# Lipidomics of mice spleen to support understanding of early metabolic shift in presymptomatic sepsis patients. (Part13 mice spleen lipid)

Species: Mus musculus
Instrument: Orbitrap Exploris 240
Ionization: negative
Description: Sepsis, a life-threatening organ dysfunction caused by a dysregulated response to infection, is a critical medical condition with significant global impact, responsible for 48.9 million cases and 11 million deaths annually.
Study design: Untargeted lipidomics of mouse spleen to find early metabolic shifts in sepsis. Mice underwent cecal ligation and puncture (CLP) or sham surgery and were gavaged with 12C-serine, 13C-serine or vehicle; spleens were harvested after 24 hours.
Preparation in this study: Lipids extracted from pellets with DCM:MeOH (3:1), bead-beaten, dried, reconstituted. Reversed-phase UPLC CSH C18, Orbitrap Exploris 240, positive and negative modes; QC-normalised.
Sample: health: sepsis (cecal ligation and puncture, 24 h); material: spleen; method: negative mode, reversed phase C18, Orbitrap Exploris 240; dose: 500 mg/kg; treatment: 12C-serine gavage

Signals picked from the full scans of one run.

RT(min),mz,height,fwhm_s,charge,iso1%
1.45,590.064,1.1e5,5,-,-
1.45,690.037,9.4e4,5,-,-
1.46,365.884,9.3e4,36,-,-
1.48,485.338,5.7e5,4,1,30
1.49,478.294,6.1e5,5,1,20
1.49,677.981,3.6e5,3,-,-
1.51,417.207,2.2e5,3,1,22
1.51,466.073,2.1e5,4,1,26
1.51,436.132,1.3e5,3,-,-
1.51,449.109,1.0e5,4,-,-
1.51,485.087,9.6e4,4,-,-
1.52,563.033,7.7e5,5,1,41
1.52,581.957,5.0e5,4,1,44
1.52,591.987,3.1e5,3,1,46
1.52,225.008,2.1e5,3,-,-
1.52,447.064,2.0e5,4,1,41
1.52,430.097,1.4e5,3,1,25
1.52,592.362,1.2e5,4,1,32
1.52,424.108,9.3e4,3,-,-
1.53,571.929,1.5e5,5,1,45
1.53,637.052,1.1e5,3,1,47
1.54,609.061,1.1e5,3,-,-
1.57,655.061,2.4e5,4,1,45
1.57,673.988,1.1e5,4,1,46
1.57,665.956,9.7e4,5,1,47
1.60,502.137,1.2e5,64,-,-
1.62,436.283,6.9e5,5,1,25
1.63,215.868,2.8e5,32,-,-
1.63,217.866,2.0e5,31,-,-
1.63,303.939,1.0e5,31,-,-
1.65,219.175,3.2e5,5,1,17
1.66,552.367,1.1e5,5,1,29
1.68,683.057,3.4e5,4,1,48
1.68,567.088,2.2e5,3,1,43
1.68,691.953,1.7e5,4,1,40
1.70,462.299,3.4e5,5,1,25
1.71,257.819,1.8e5,32,-,-
1.71,209.834,1.5e5,31,-,-
1.71,637.053,1.0e5,7,1,48
1.73,533.041,9.6e4,4,1,42
1.78,207.837,3.5e5,32,-,-
1.78,596.009,3.1e5,7,1,46
1.79,219.845,6.9e5,33,-,-
1.79,205.840,3.9e5,32,-,-
1.79,261.892,1.3e5,30,-,-
1.79,606.038,1.3e5,7,1,39
1.79,225.897,1.2e5,32,-,-
1.80,440.119,1.3e5,4,1,20
1.80,516.079,1.3e5,4,-,-
1.80,517.081,1.0e5,4,1,34
1.81,502.027,7.2e5,4,1,27
1.81,481.969,7.1e5,4,1,39
1.81,445.078,3.9e5,4,1,32
1.81,367.185,3.6e5,3,1,22
1.81,341.049,3.2e5,33,1,16
1.81,440.027,2.4e5,4,1,31
1.81,541.980,2.1e5,4,1,36
1.81,485.964,1.8e5,3,1,22
1.81,523.056,1.4e5,4,1,37
1.81,506.050,1.4e5,4,1,46
1.81,531.952,1.2e5,3,1,31
1.81,471.941,1.2e5,4,1,31
1.81,552.009,1.2e5,4,1,43
1.81,489.085,1.0e5,3,1,40
1.81,487.125,9.6e4,4,1,31
1.82,563.069,3.5e5,4,1,39
1.82,607.077,2.6e5,5,1,50
1.82,581.994,2.3e5,5,1,42
1.82,626.002,2.0e5,5,1,51
1.82,571.965,9.6e4,4,-,-
1.83,636.031,9.6e4,4,1,34
1.90,254.957,1.1e5,31,-,-
1.91,221.842,4.4e5,32,-,-
1.91,636.349,9.8e4,5,1,40
1.92,698.320,9.3e4,5,1,40
1.93,204.974,1.5e5,31,-,-
1.96,441.300,1.8e5,5,-,-
1.96,231.918,1.1e5,31,-,-
1.97,577.085,5.1e5,7,1,48
1.97,596.009,4.2e5,6,1,43
1.97,367.185,3.0e5,5,1,28
1.97,637.052,1.8e5,5,1,54
1.97,655.976,1.7e5,3,-,-
1.97,229.920,1.5e5,31,-,-
1.97,606.038,1.5e5,5,-,-
1.97,239.949,1.3e5,31,-,-
1.97,657.974,1.0e5,3,-,-
1.98,585.980,2.0e5,5,1,47
1.99,739.016,1.7e5,5,1,69
1.99,764.056,1.1e5,6,-,-
2.00,203.087,7.6e5,3,-,-
2.00,683.005,6.5e5,6,1,47
2.00,695.109,5.6e5,5,1,50
2.00,719.091,5.4e5,5,1,52
2.00,561.131,4.3e5,5,1,41
2.00,658.004,4.1e5,6,1,47
2.00,678.062,2.3e5,6,1,43
2.00,748.044,2.0e5,5,-,-
2.00,738.015,2.0e5,6,-,-
2.00,371.066,1.8e5,5,-,-
